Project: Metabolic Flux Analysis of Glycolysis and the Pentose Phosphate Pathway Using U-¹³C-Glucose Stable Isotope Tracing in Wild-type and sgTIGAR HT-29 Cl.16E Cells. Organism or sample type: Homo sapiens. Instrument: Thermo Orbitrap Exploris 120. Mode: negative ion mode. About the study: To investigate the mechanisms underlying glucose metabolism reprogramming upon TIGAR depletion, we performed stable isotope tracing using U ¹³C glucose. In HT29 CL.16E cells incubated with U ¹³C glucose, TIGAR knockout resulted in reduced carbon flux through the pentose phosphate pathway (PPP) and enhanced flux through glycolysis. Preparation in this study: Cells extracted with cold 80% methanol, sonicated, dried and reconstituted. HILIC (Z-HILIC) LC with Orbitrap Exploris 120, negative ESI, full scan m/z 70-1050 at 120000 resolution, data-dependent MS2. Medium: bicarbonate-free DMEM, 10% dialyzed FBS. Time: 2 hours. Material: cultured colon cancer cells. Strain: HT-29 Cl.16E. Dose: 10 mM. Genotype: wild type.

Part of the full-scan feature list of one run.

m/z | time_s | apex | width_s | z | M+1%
370.278 | 24 | 9.6e5 | 3 | - | -
165.041 | 24 | 7.6e5 | 1 | - | -
799.561 | 24 | 7.5e5 | 4 | - | -
804.612 | 24 | 7.5e5 | 5 | - | -
152.035 | 24 | 6.9e5 | 1 | - | -
353.210 | 24 | 6.5e5 | 4 | - | -
830.592 | 24 | 5.4e5 | 5 | - | -
85.004 | 24 | 4.9e5 | 11 | - | -
760.513 | 24 | 4.3e5 | 2 | - | -
355.250 | 24 | 3.5e5 | 3 | - | -
242.176 | 24 | 3.2e5 | 2 | - | -
824.581 | 24 | 3.1e5 | 2 | - | -
791.519 | 24 | 3.1e5 | 2 | - | -
381.134 | 24 | 2.1e5 | 2 | - | -
746.513 | 25 | 1.1e6 | 4 | - | -
765.547 | 25 | 7.0e5 | 4 | - | -
838.560 | 25 | 6.2e5 | 4 | - | -
748.528 | 25 | 6.0e5 | 3 | - | -
239.202 | 25 | 6.0e5 | 3 | - | -
866.591 | 25 | 5.8e5 | 4 | - | -
774.566 | 25 | 5.5e5 | 4 | 1 | 53
819.551 | 25 | 5.3e5 | 4 | - | -
771.529 | 25 | 4.6e5 | 2 | - | -
87.841 | 25 | 4.6e5 | 3 | - | -
815.564 | 25 | 4.4e5 | 3 | - | -
112.986 | 25 | 4.0e5 | 2 | - | -
251.202 | 25 | 4.0e5 | 3 | - | -
734.497 | 25 | 2.7e5 | 3 | - | -
257.139 | 25 | 2.6e5 | 4 | - | -
720.518 | 25 | 2.4e5 | 4 | - | -
339.242 | 25 | 1.9e5 | 2 | - | -
342.247 | 25 | 1.3e6 | 3 | - | -
776.545 | 25 | 8.6e5 | 4 | - | -
299.149 | 25 | 6.3e5 | 2 | - | -
773.546 | 25 | 6.3e5 | 4 | 1 | 55
742.539 | 25 | 4.7e5 | 4 | - | -
748.550 | 25 | 4.1e5 | 4 | - | -
873.566 | 25 | 2.9e5 | 2 | - | -
309.153 | 25 | 2.0e5 | 2 | - | -
309.205 | 25 | 8.5e5 | 2 | - | -
868.605 | 25 | 3.2e5 | 2 | - | -
778.560 | 25 | 3.1e5 | 4 | - | -
745.514 | 25 | 3.0e5 | 3 | - | -
372.275 | 25 | 2.6e5 | 2 | - | -
283.137 | 25 | 2.4e5 | 2 | - | -
240.059 | 25 | 1.8e5 | 2 | - | -
740.524 | 25 | 1.8e5 | 4 | - | -
217.976 | 25 | 1.9e6 | 1 | - | -
764.545 | 25 | 1.3e6 | 5 | - | -
354.247 | 25 | 1.1e6 | 3 | - | -
793.570 | 25 | 6.2e5 | 5 | - | -
248.973 | 25 | 4.5e5 | 3 | - | -
237.186 | 25 | 4.5e5 | 2 | - | -
357.266 | 25 | 3.3e5 | 3 | - | -
750.529 | 25 | 3.3e5 | 2 | - | -
772.530 | 25 | 3.3e5 | 2 | - | -
283.228 | 25 | 3.1e5 | 3 | - | -
343.228 | 25 | 2.6e5 | 2 | - | -
672.497 | 25 | 2.5e5 | 1 | - | -
794.538 | 25 | 2.4e5 | 4 | - | -
239.129 | 26 | 1.9e6 | 2 | 1 | 17
135.045 | 26 | 1.8e6 | 2 | 1 | 9
299.259 | 26 | 1.6e6 | 3 | 1 | 17
295.228 | 26 | 9.8e5 | 3 | - | -
736.513 | 26 | 9.6e5 | 4 | 1 | 45
720.498 | 26 | 9.5e5 | 4 | 1 | 55
722.513 | 26 | 6.1e5 | 4 | 1 | 52
144.046 | 26 | 5.8e5 | 1 | - | -
413.209 | 26 | 4.7e5 | 2 | - | -
197.020 | 26 | 4.0e5 | 1 | - | -
293.212 | 26 | 3.8e5 | 2 | - | -
349.144 | 26 | 3.7e5 | 2 | - | -
339.181 | 26 | 3.4e5 | 2 | - | -
343.250 | 26 | 3.0e5 | 2 | - | -
821.601 | 26 | 2.3e5 | 3 | - | -
686.477 | 26 | 2.1e5 | 5 | - | -
899.582 | 26 | 2.0e5 | 3 | 1 | 67
168.989 | 26 | 1.1e6 | 4 | - | -
151.040 | 26 | 7.6e5 | 1 | - | -
281.173 | 26 | 5.1e5 | 2 | - | -
195.066 | 26 | 4.4e5 | 1 | - | -
319.228 | 26 | 4.0e5 | 3 | - | -
777.548 | 26 | 4.0e5 | 3 | - | -
101.061 | 26 | 3.7e5 | 7 | - | -
285.244 | 26 | 3.0e5 | 3 | - | -
317.212 | 26 | 2.8e5 | 4 | - | -
362.291 | 26 | 2.7e5 | 3 | - | -
136.017 | 26 | 2.5e5 | 1 | - | -
154.947 | 26 | 2.5e5 | 9 | - | -
870.547 | 26 | 1.9e5 | 3 | - | -
287.150 | 26 | 1.9e5 | 2 | - | -
224.056 | 26 | 1.3e6 | 1 | - | -
197.155 | 26 | 9.7e5 | 1 | 1 | 18
211.170 | 26 | 6.4e5 | 2 | - | -
793.535 | 26 | 6.0e5 | 4 | - | -
207.139 | 26 | 5.2e5 | 4 | - | -
255.197 | 26 | 3.1e5 | 3 | - | -
223.170 | 26 | 2.9e5 | 4 | - | -
277.181 | 26 | 2.8e5 | 2 | - | -
688.493 | 26 | 2.5e5 | 4 | - | -
